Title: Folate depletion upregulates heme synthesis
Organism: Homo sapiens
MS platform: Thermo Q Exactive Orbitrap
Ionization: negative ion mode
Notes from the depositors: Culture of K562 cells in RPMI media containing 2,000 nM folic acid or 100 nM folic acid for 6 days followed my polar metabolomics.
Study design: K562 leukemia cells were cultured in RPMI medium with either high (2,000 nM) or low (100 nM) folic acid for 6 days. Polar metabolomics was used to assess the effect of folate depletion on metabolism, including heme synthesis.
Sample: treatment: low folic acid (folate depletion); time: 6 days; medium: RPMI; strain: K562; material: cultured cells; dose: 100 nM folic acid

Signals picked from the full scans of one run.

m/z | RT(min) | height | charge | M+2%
220.939 | 11.87 | 3.8e6 | 1 | 3
210.972 | 11.87 | 1.9e6 | 1 | 4
148.955 | 11.87 | 1.0e6 | - | -
298.917 | 11.89 | 1.6e6 | - | -
88.988 | 11.90 | 2.0e7 | 1 | 1
288.949 | 11.90 | 2.2e6 | - | -
270.939 | 11.94 | 9.2e5 | - | -
482.960 | 12.01 | 1.3e7 | 1 | 3
504.929 | 12.01 | 3.0e6 | 1 | 13
96.960 | 12.01 | 2.0e6 | - | -
251.961 | 12.01 | 1.7e6 | 2 | -
496.988 | 12.01 | 1.7e6 | 1 | 4
402.995 | 12.01 | 8.9e5 | 1 | 12
434.025 | 12.03 | 1.0e6 | 1 | 3
290.967 | 12.07 | 3.3e6 | 1 | 2
338.989 | 12.08 | 9.2e6 | 1 | 3
96.960 | 12.08 | 4.1e6 | - | -
194.927 | 12.08 | 2.9e6 | - | -
174.041 | 12.12 | 9.5e5 | 1 | -
191.020 | 12.16 | 1.9e7 | 1 | 1
343.031 | 12.16 | 1.4e7 | 1 | -
299.041 | 12.16 | 9.4e6 | 1 | 2
374.037 | 12.16 | 4.6e6 | - | -
111.009 | 12.16 | 1.7e6 | 1 | -
173.009 | 12.16 | 1.1e6 | 1 | -
129.019 | 12.19 | 1.4e6 | 1 | -
481.977 | 12.34 | 1.9e6 | 1 | 3
313.020 | 12.54 | 3.9e6 | 1 | -
361.041 | 12.54 | 1.4e6 | 1 | 4
157.014 | 12.56 | 1.5e7 | 1 | 1
269.030 | 12.56 | 1.4e7 | 1 | 2
226.036 | 12.63 | 8.6e5 | 1 | -
388.945 | 12.87 | 8.4e5 | - | -
334.041 | 12.91 | 8.5e5 | 1 | -
579.027 | 12.94 | 8.1e5 | 1 | -
374.037 | 13.02 | 9.3e6 | 1 | 3
521.983 | 13.02 | 1.1e6 | 1 | 4
321.046 | 13.25 | 1.4e6 | 1 | 3
350.037 | 13.47 | 1.2e6 | 1 | 3
320.062 | 13.54 | 1.0e7 | 1 | 2
302.052 | 13.54 | 5.9e6 | 1 | 2
240.051 | 13.54 | 1.0e6 | 1 | -
135.030 | 13.98 | 1.5e6 | - | -
227.020 | 14.34 | 2.4e6 | - | -
173.104 | 14.60 | 1.0e7 | 1 | -
131.083 | 14.60 | 2.4e6 | 1 | 1
135.030 | 14.60 | 1.6e6 | - | -
369.198 | 14.60 | 9.0e5 | 1 | 1
172.958 | 14.81 | 1.5e6 | - | -
94.981 | 18.06 | 1.5e6 | - | -
100.985 | 18.75 | 3.1e6 | - | -
140.978 | 18.83 | 2.5e6 | - | -
100.985 | 18.97 | 1.4e7 | 1 | 1
140.978 | 18.97 | 4.8e6 | - | -
184.968 | 18.97 | 1.7e6 | - | -
272.921 | 18.97 | 9.8e5 | - | -
162.960 | 19.00 | 2.7e7 | 1 | -
166.957 | 19.00 | 6.7e6 | 1 | 2
546.823 | 19.00 | 5.8e6 | - | -
268.924 | 19.00 | 5.2e6 | 1 | 2
718.763 | 19.00 | 3.2e6 | 1 | -
312.914 | 19.00 | 3.1e6 | - | -
930.692 | 19.00 | 2.6e6 | 1 | -
685.778 | 19.00 | 2.4e6 | 1 | -
559.815 | 19.00 | 2.1e6 | 1 | -
738.759 | 19.00 | 2.0e6 | - | -
652.790 | 19.00 | 7.9e5 | 1 | 17
334.896 | 19.02 | 3.3e7 | - | -
440.860 | 19.02 | 1.7e7 | 1 | -
612.798 | 19.02 | 1.0e7 | 1 | 3
506.831 | 19.02 | 9.4e6 | 1 | -
632.794 | 19.02 | 2.2e6 | - | -
228.932 | 19.04 | 6.0e7 | - | -
294.903 | 19.04 | 4.1e7 | 1 | 2
400.868 | 19.04 | 4.0e7 | 1 | 2
347.886 | 19.04 | 1.6e7 | 1 | -
367.882 | 19.04 | 1.3e7 | 1 | -
824.728 | 19.04 | 5.7e6 | 1 | 5
579.811 | 19.04 | 1.9e6 | - | -
771.747 | 19.04 | 1.4e6 | 1 | -
348.387 | 19.04 | 1.3e6 | 2 | -
314.899 | 19.04 | 1.0e6 | - | -
188.939 | 19.08 | 7.1e7 | 1 | 1
206.950 | 19.08 | 6.0e6 | 1 | 2
665.780 | 19.08 | 2.0e6 | - | -
335.899 | 19.08 | 1.4e6 | - | -
401.369 | 19.08 | 1.3e6 | 1 | -
791.743 | 19.08 | 1.3e6 | - | -
368.384 | 19.08 | 1.2e6 | 2 | -
145.983 | 19.08 | 1.0e6 | - | -
230.936 | 19.08 | 9.0e5 | - | -
453.850 | 19.08 | 8.7e5 | 1 | -
122.967 | 19.11 | 4.3e7 | 1 | 1
144.975 | 19.11 | 9.6e5 | - | -
229.935 | 19.15 | 1.5e6 | - | -
100.985 | 19.36 | 7.5e6 | - | -
204.913 | 19.55 | 1.8e6 | 1 | 6
260.879 | 19.58 | 8.0e5 | 1 | 14
72.970 | 19.62 | 2.9e6 | - | -
138.941 | 19.62 | 2.1e6 | - | -
